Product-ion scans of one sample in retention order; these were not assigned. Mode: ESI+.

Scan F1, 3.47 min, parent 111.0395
96.008:100.00
97.026:94.92
100.029:37.28
100.962:44.07

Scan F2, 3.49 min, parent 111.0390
90.525:56.01
97.135:17.18
98.511:100.00
99.532:48.54
100.031:10.46

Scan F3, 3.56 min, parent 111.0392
74.978:81.84
77.996:93.51
79.015:100.00
87.003:70.12
88.021:93.51
97.028:81.84
99.016:85.69
99.898:23.38
100.027:64.94
105.010:83.11

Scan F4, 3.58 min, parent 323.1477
115.073:16.63
150.995:16.10
156.072:20.31
183.114:21.63
251.119:13.72
265.181:14.77
274.870:15.83
297.015:15.31
321.129:13.99
323.148:100.00

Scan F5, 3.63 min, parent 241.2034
123.115:36.04
123.135:10.30
140.146:25.37
150.112:10.48
179.104:11.03
203.122:9.92
207.106:10.30
225.112:9.74
229.082:9.56
241.205:100.00

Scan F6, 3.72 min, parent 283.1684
107.047:100.00
147.119:30.27
166.077:24.87
189.128:39.99
190.130:24.87
211.070:24.33
211.104:24.87
232.101:36.77
272.092:41.09
283.165:53.52

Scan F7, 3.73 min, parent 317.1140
99.039:47.58
149.064:100.00
151.076:44.36
207.117:44.36
209.024:53.22
219.013:50.00
263.198:53.22
283.158:49.19
283.195:41.14
317.116:50.00

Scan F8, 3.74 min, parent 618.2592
105.072:60.38
133.067:65.08
141.091:51.89
183.112:58.49
269.120:58.49
313.079:61.30
325.070:50.95
404.192:52.81
615.239:74.54
616.231:100.00

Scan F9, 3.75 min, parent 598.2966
93.093:21.79
104.106:18.59
124.999:27.25
151.112:17.63
184.072:100.00
265.111:22.44
360.223:22.44
384.865:19.87
566.696:18.59
598.295:61.23

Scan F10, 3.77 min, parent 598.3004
184.077:56.30
233.168:42.21
240.150:48.88
294.127:43.70
305.170:43.70
325.099:43.70
467.116:40.75
558.106:44.43
595.352:86.67
598.299:100.00

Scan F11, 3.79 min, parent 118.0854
102.053:23.02
118.087:100.00

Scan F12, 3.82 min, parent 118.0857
116.057:20.07
118.086:100.00

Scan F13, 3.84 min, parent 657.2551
181.048:100.00
184.074:47.97
185.083:50.39
195.072:54.49
232.031:53.66
247.156:49.58
271.211:45.53
343.113:57.71
390.152:50.39
415.144:47.14

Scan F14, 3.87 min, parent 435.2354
105.071:53.81
167.074:46.97
177.056:50.00
205.092:100.00
217.117:46.97
265.103:45.46
269.971:46.22
275.041:47.73
359.265:51.51
392.917:51.51

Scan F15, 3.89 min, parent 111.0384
89.592:5.08
90.524:50.83
98.510:100.00
99.015:43.21

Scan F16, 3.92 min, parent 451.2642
109.101:64.36
137.096:42.63
189.135:43.41
195.078:51.95
203.103:45.73
293.109:46.51
299.711:51.17
404.088:46.51
449.244:44.19
451.266:100.00

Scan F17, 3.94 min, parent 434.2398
123.042:70.72
146.062:74.38
163.113:100.00
205.091:78.05
226.158:69.51
243.129:69.51
254.146:89.00
264.124:82.92
319.151:75.59
348.919:76.79

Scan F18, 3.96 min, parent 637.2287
160.081:51.76
171.120:58.79
209.087:50.00
209.122:64.01
239.110:56.15
281.128:57.03
309.152:49.12
525.279:53.52
602.223:48.24
637.230:100.00

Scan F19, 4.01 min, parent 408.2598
189.108:52.88
201.130:49.58
203.129:65.28
221.142:57.86
246.138:69.43
320.029:54.54
373.218:100.00
374.223:58.69
391.208:50.39
392.338:51.22

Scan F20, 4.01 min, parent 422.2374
153.088:24.45
199.098:22.27
202.115:24.89
217.107:52.39
229.127:28.39
229.166:28.39
245.139:29.69
246.151:25.76
367.313:25.32
387.199:100.00

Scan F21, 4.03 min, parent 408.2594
93.074:60.30
171.100:69.14
210.911:50.73
213.113:72.80
309.211:57.37
312.197:49.27
369.821:52.93
373.220:100.00
374.230:72.07
381.084:56.64

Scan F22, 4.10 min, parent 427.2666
85.039:23.25
101.059:22.49
109.066:25.59
155.112:34.50
159.081:26.73
169.080:22.49
258.149:28.30
331.326:24.04
377.174:23.25
427.268:100.00

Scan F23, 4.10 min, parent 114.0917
97.063:24.56
114.090:100.00

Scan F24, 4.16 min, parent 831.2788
141.087:66.31
233.086:100.00
343.316:73.68
355.118:64.21
403.214:65.28
410.133:66.31
417.173:78.96
613.860:77.88
670.227:58.94
771.065:69.48

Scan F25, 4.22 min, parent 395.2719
115.074:28.78
118.085:100.00
127.106:33.84
192.110:36.87
201.113:28.27
239.159:33.84
254.987:32.32
279.234:33.33
329.245:36.35
355.129:26.76

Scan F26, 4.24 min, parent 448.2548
97.098:19.57
123.083:22.28
125.091:20.92
187.098:18.75
227.126:100.00
228.126:27.17
245.142:28.27
413.222:48.36
432.237:20.65
448.257:28.81

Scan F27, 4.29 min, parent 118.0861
99.043:16.19
118.088:100.00

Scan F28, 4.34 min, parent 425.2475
125.068:38.13
141.091:41.26
149.093:58.11
190.118:36.87
291.094:45.63
369.247:45.00
393.230:44.38
419.253:45.00
423.206:38.13
425.246:100.00

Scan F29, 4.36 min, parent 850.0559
125.033:32.08
238.133:33.01
292.170:34.42
377.155:28.78
377.974:31.13
508.184:32.54
689.514:30.66
792.055:31.13
808.007:100.00
809.016:29.71

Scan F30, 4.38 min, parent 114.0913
87.095:30.08
96.082:20.35
108.537:17.70
114.090:100.00

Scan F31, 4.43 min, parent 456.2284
109.070:22.00
157.800:16.86
189.124:21.72
212.105:20.57
239.128:100.00
277.218:18.01
337.170:17.14
419.143:16.86
454.252:18.86
456.229:19.71

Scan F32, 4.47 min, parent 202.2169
160.960:15.26
166.141:14.97
167.103:11.30
180.034:16.10
184.210:17.24
185.151:8.76
202.217:100.00

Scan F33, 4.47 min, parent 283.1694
107.050:100.00
108.051:16.14
112.994:19.02
113.135:16.43
121.072:21.90
132.089:18.74
133.064:26.81
189.134:38.92
225.110:16.14
283.165:59.67

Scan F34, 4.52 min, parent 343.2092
80.948:54.30
81.068:65.53
151.110:53.47
293.211:51.71
297.176:50.88
300.227:48.27
323.116:47.41
325.196:48.27
341.197:47.41
343.208:100.00

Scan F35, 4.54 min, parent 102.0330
88.022:61.99
97.026:100.00

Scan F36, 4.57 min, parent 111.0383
96.010:45.75
98.510:100.00
99.017:44.07
99.532:74.56
99.904:7.62

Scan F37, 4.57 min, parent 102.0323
79.019:100.00
88.021:89.31
97.028:54.30

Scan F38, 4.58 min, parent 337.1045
95.050:68.98
182.904:67.82
185.151:71.29
266.228:100.00
295.985:66.67
301.189:75.87
303.131:73.56
311.049:79.33
313.125:74.71
321.218:95.38

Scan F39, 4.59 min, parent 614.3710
133.085:40.14
163.057:47.88
245.141:50.68
249.157:47.19
255.236:100.00
256.831:45.07
295.202:46.48
561.361:56.35
599.386:42.97
611.344:46.48

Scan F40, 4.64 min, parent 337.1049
108.090:35.45
132.026:40.50
147.114:31.64
155.112:44.31
181.086:39.87
187.133:36.08
221.116:36.08
240.985:31.64
319.279:31.64
337.108:100.00

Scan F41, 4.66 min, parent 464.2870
135.086:54.35
143.079:48.83
198.248:51.95
203.117:49.61
245.145:100.00
259.157:82.67
275.170:48.83
305.138:60.64
401.220:55.13
429.248:62.99

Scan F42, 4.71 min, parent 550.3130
154.099:82.52
157.121:85.01
213.157:71.24
319.123:79.98
325.196:75.00
349.205:100.00
367.195:71.24
530.384:77.49
532.291:89.99
536.998:79.98

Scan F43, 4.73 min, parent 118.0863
118.038:27.22
118.086:100.00
118.183:10.00

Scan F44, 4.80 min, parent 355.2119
82.944:26.81
107.088:39.18
167.107:100.00
168.104:34.55
239.802:29.91
277.212:31.96
280.265:35.57
303.183:30.42
316.858:27.83
338.266:26.29

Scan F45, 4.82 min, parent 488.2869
112.078:43.70
125.095:62.89
146.096:47.68
177.191:44.36
227.127:100.00
249.886:42.38
311.274:43.04
377.108:45.04
453.255:45.04
454.358:43.04

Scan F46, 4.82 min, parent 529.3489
127.077:37.01
133.085:30.30
140.071:29.81
147.109:34.13
252.274:33.18
285.229:37.99
361.987:37.50
394.850:41.82
495.333:33.18
529.347:100.00

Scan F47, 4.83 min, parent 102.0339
88.026:57.57
90.531:47.49
94.041:38.13
98.723:29.49
99.530:100.00

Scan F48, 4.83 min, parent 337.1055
119.086:62.92
212.108:57.74
221.092:35.35
229.136:65.52
233.973:34.48
255.918:43.95
271.011:37.94
291.206:36.21
310.871:42.23
335.224:100.00

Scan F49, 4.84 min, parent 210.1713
82.940:47.53
84.083:50.83
100.099:91.80
135.118:40.16
138.127:100.00
149.060:90.97
167.067:50.83
177.051:52.44
193.117:52.44
195.121:47.53

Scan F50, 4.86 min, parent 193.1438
82.064:35.91
83.073:100.00
84.083:42.26
121.035:4.23
135.039:28.17
136.069:33.81
138.127:48.58
139.129:14.09

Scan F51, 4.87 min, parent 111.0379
88.022:49.29
91.069:23.94
97.029:100.00
99.011:92.97

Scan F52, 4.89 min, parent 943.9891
168.076:26.64
185.083:26.20
267.039:29.25
269.074:31.45
273.080:28.39
325.224:31.88
327.124:30.13
376.155:29.69
458.222:28.39
943.998:100.00

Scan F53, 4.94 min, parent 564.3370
123.044:84.74
125.097:79.18
188.100:100.00
195.067:91.70
449.287:81.99
505.168:75.03
507.489:80.59
509.991:86.14
529.304:88.89
562.333:73.63

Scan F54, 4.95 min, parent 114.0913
101.528:33.89
114.089:100.00

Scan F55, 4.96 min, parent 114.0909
96.082:19.47
114.092:100.00

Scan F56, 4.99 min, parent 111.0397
96.010:100.00
97.028:82.37
99.009:39.70
106.038:92.63

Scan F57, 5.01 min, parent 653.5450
89.058:43.26
99.045:51.76
140.068:47.51
205.136:45.39
227.139:45.39
311.204:46.09
338.268:100.00
339.261:43.97
633.339:46.80
651.356:95.75

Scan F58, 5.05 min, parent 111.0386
87.003:89.72
88.020:100.00
99.013:82.37
100.031:70.59
106.011:80.87
111.041:82.37

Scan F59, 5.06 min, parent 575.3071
107.964:47.27
127.077:47.27
153.086:49.10
240.042:52.73
265.162:74.56
271.155:56.35
285.152:47.27
415.257:55.47
437.250:100.00
463.257:48.19

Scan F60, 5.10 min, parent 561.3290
125.093:38.38
189.115:31.03
227.129:38.77
355.211:64.89
373.226:100.00
384.225:28.17
387.237:43.26
529.317:36.74
559.236:35.11
559.331:37.55

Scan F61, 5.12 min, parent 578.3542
143.120:74.71
153.093:86.08
231.138:75.93
317.211:73.44
355.211:100.00
387.253:91.16
464.259:78.47
526.299:75.93
540.310:75.93
561.316:73.44

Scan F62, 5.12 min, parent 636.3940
113.957:100.00
159.079:56.65
193.123:52.22
211.087:58.40
265.149:66.39
352.216:65.52
355.237:62.84
371.999:49.56
383.197:60.21
587.353:57.53

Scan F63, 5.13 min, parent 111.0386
87.006:55.13
98.514:100.00
99.528:55.91
99.951:47.80
108.535:53.66

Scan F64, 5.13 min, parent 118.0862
117.956:13.55
118.088:100.00
118.368:12.15

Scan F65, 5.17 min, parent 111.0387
74.929:55.71
91.025:74.71
97.030:100.00
99.011:79.74
105.014:56.98

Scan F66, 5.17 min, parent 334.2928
132.986:79.98
149.063:100.00
150.060:75.39
198.234:67.68
205.159:87.70
208.062:87.70
237.924:90.77
273.191:84.62
290.883:58.45
317.328:83.06

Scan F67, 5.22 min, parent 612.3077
133.085:80.28
155.110:77.66
227.181:100.00
241.084:74.99
241.130:92.14
265.084:81.59
266.150:76.30
302.184:98.69
313.107:93.45
610.412:85.53

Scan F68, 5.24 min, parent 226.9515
89.062:100.00
97.990:74.27
115.837:8.57
158.961:64.31
173.131:45.70
177.038:95.70
177.114:11.43
180.018:57.13
182.805:34.28

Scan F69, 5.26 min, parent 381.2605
142.908:37.08
262.946:33.18
272.916:26.34
345.160:27.32
347.187:26.83
363.263:31.71
363.915:23.41
379.196:24.88
379.246:24.88
381.255:100.00

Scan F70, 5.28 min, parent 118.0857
118.038:20.20
118.086:100.00

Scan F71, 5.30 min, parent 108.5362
89.334:26.10
96.012:13.29
98.511:100.00
98.606:14.78
99.198:14.78
100.190:8.86

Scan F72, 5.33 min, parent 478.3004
183.136:36.77
189.115:60.79
227.126:100.00
228.132:46.56
235.127:33.33
273.171:76.46
416.271:33.81
443.265:43.14
444.261:43.14
461.285:37.26

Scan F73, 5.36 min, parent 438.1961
167.106:28.12
177.117:42.19
185.135:23.96
307.243:24.48
320.285:24.48
338.318:23.96
390.808:27.60
413.158:23.96
418.291:29.17
438.199:100.00

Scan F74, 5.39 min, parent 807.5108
245.148:7.37
290.242:20.17
335.299:10.25
367.191:7.49
393.309:100.00
394.311:12.90
395.306:11.18
396.309:7.03
478.263:6.92
525.228:7.14

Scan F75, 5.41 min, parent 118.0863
116.973:26.15
117.143:21.17
118.088:100.00
118.109:28.64

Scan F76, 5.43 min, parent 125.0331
90.019:42.85
93.954:52.93
99.023:56.30
125.031:100.00

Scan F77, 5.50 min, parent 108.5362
79.189:2.64
97.516:30.83
98.513:100.00

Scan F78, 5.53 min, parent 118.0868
118.085:100.00

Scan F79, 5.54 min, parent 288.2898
93.087:49.58
95.089:56.10
106.099:55.27
114.063:46.34
123.075:42.29
131.068:55.27
223.003:73.19
270.282:84.57
271.270:59.33
288.293:100.00

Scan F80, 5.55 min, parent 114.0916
91.993:20.07
114.092:100.00

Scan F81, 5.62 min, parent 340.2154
95.085:7.43
109.101:6.43
113.133:3.74
158.048:16.43
160.043:5.53
183.175:100.00
184.178:18.01
323.187:6.79
338.112:11.69
340.216:9.22

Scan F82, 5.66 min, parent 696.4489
158.047:18.46
163.003:7.16
183.174:45.21
323.196:11.46
336.998:10.10
340.216:100.00
341.219:17.55
342.208:6.48
379.144:6.78
501.150:9.42

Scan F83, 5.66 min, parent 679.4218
183.174:52.54
227.142:9.22
282.285:13.34
340.216:100.00
341.217:19.12
342.206:10.04
367.152:12.66
373.225:11.28
379.242:10.18
679.424:9.35

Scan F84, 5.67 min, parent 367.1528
83.049:19.42
109.027:14.33
147.121:14.97
166.975:27.08
183.168:14.01
207.060:19.42
225.166:16.56
245.148:18.15
305.104:16.25
367.153:100.00

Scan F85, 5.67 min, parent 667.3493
139.073:40.26
163.005:100.00
166.977:38.96
313.135:39.60
345.171:48.05
347.181:43.51
367.152:38.96
425.311:40.26
440.749:46.09
665.408:41.55

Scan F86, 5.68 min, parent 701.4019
163.003:100.00
345.169:74.37
346.180:14.51
367.145:21.33
379.143:17.57
397.150:17.38
439.310:13.79
501.152:22.40
502.155:12.90
683.327:18.46

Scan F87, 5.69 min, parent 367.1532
167.986:26.22
180.856:20.08
184.989:21.72
236.177:21.31
245.138:20.08
257.214:20.90
260.162:29.91
295.226:22.95
365.236:18.44
367.154:100.00

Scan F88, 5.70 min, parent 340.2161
95.087:34.20
158.050:63.13
159.054:33.69
183.174:100.00
184.173:47.90
193.045:30.52
203.988:30.52
231.105:30.00
307.198:35.25
323.185:27.91

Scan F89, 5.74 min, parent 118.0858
118.085:100.00

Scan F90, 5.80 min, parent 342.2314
128.987:57.13
158.047:49.10
163.002:61.62
183.171:85.69
240.236:50.00
241.106:58.06
241.232:100.00
242.070:72.31
256.201:47.31
262.274:58.94

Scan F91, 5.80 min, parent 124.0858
123.091:58.94
124.091:100.00
124.114:80.37

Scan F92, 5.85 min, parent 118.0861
103.314:18.47
118.086:100.00

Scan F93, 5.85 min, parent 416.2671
133.099:47.90
141.087:44.53
143.013:43.70
151.098:51.27
255.120:46.22
319.281:100.00
319.343:45.39
337.310:100.00
345.115:45.39
381.235:63.04

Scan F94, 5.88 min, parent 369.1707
131.084:33.11
160.950:30.47
236.226:34.45
261.954:32.45
268.263:48.34
275.266:33.11
345.200:34.45
367.191:31.13
367.287:35.11
369.166:100.00

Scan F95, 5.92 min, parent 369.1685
83.083:48.22
107.076:38.40
183.125:48.22
232.092:35.72
233.117:48.22
345.204:35.72
349.177:36.60
351.262:57.13
367.157:50.88
369.168:100.00

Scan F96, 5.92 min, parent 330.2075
106.052:40.94
149.061:100.00
163.070:29.83
207.177:32.15
217.076:32.15
220.218:28.66
248.267:26.32
295.222:32.15
310.314:32.15
328.326:27.49

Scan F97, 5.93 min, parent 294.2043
93.066:100.00
95.093:96.64
107.068:93.22
180.127:88.12
221.134:83.08
222.119:96.64
259.210:89.86
277.175:54.23

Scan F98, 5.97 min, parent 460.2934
175.075:20.00
177.109:19.04
191.070:21.90
195.123:26.03
211.125:19.68
267.231:18.41
287.156:20.63
363.308:100.00
364.312:32.37
380.337:30.47

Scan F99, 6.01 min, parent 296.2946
86.063:38.99
90.979:44.07
179.794:18.64
186.987:36.72
195.128:29.37
209.896:35.60
247.244:41.24
259.172:29.93
279.225:22.60
296.290:100.00

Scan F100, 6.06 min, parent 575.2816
99.077:15.33
307.160:21.47
326.244:18.41
363.241:15.65
368.248:16.56
496.396:18.10
515.154:15.33
533.049:17.79
541.328:17.48
575.281:100.00

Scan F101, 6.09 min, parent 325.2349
117.092:31.25
155.110:82.84
207.117:65.62
231.239:100.00
258.916:78.15
291.230:40.64
309.226:64.06
309.250:78.15
323.324:51.57
325.238:92.17

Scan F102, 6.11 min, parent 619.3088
133.092:12.32
283.171:13.22
321.252:13.05
371.202:14.14
371.237:11.96
413.199:24.45
460.246:12.50
500.365:16.31
617.352:13.05
619.311:100.00

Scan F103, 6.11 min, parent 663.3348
137.130:14.93
219.137:15.17
243.154:14.67
284.119:15.67
328.221:17.66
353.266:15.42
369.710:14.67
543.381:21.14
583.434:14.67
663.335:100.00

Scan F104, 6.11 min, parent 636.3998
133.084:66.89
139.113:43.51
206.143:37.67
227.145:50.63
227.208:38.31
337.192:38.96
389.206:46.75
399.192:37.01
453.359:37.01
556.447:100.00

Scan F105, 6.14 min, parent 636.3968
133.097:21.77
146.089:20.51
177.108:18.62
233.138:21.45
265.152:17.98
294.230:17.98
539.419:19.56
556.446:100.00
557.447:24.93
557.522:18.93

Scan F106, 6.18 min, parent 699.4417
89.064:30.62
101.062:26.37
124.083:28.69
260.736:23.65
285.202:30.62
309.191:24.41
333.306:25.59
413.194:27.12
561.216:25.20
699.443:100.00

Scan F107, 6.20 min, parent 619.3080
124.077:30.42
319.226:28.76
351.225:30.00
355.286:29.17
443.370:32.50
475.168:30.00
479.799:31.67
549.373:26.25
604.103:26.66
619.312:100.00

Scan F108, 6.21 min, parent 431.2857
85.105:9.52
107.084:10.47
151.096:29.66
152.104:11.02
323.778:10.07
333.298:100.00
334.300:32.93
335.316:10.21
350.332:41.63
371.164:10.75

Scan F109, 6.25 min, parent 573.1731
97.100:24.40
205.105:23.60
215.136:30.40
271.175:22.40
275.154:25.61
369.252:24.00
391.127:23.60
417.253:23.21
528.985:30.40
573.176:100.00

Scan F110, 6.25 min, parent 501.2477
102.067:15.92
230.149:19.63
231.133:16.98
297.166:19.10
333.080:20.42
406.742:23.61
421.351:38.72
458.163:16.71
485.367:19.10
501.248:100.00

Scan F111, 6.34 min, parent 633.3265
133.092:7.69
175.146:7.69
179.125:8.22
244.109:9.02
269.243:7.82
335.216:10.35
487.300:7.82
513.377:22.68
630.366:7.96
633.326:100.00

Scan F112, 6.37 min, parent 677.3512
151.074:6.52
239.091:6.24
313.188:7.46
337.105:9.97
365.139:24.69
371.168:6.34
557.409:16.69
558.414:6.34
636.409:6.06
677.353:100.00

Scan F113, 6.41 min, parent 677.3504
137.131:4.35
164.112:4.42
166.161:4.35
247.204:4.22
260.200:4.87
471.362:4.87
557.403:10.58
558.400:5.58
577.419:5.65
677.351:100.00

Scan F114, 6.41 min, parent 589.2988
117.089:14.21
124.074:11.87
133.087:21.40
243.150:12.37
245.157:14.38
306.873:12.71
389.924:11.54
469.348:16.05
585.379:12.21
589.300:100.00

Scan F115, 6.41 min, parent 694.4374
99.118:23.91
117.087:36.60
133.085:61.96
177.113:35.86
247.137:28.61
265.155:28.61
349.167:22.83
411.272:25.00
614.484:100.00
615.490:28.61

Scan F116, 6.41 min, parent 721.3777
89.060:8.31
102.069:7.75
166.087:7.52
190.115:7.86
283.215:7.75
601.429:17.18
602.431:10.10
619.433:11.33
714.469:12.46
721.375:100.00

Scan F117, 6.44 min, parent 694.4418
146.091:23.07
177.115:33.45
240.856:21.74
292.238:28.10
318.193:22.74
599.523:22.07
613.303:22.74
614.482:100.00
615.487:30.10
691.990:23.07

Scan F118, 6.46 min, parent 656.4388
89.058:32.42
133.083:42.65
177.112:47.36
556.441:24.93
561.398:57.62
562.400:35.45
575.411:100.00
576.420:34.62
647.917:37.11
656.439:62.30

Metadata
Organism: Homo sapiens
Instrument: maXis
Study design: Skin swabs from healthy volunteers were collected weekly over 9 weeks while beauty product use was stopped, then a set of common products was applied, then normal routines resumed. The study asks how personal care products change skin chemistry and how long their ingredients persist.
This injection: time: week 0.5; treatment: personal products before study; method: C18 positive ESI, maXis Q-TOF; material: skin swab, Face; clinical group: healthy
Title: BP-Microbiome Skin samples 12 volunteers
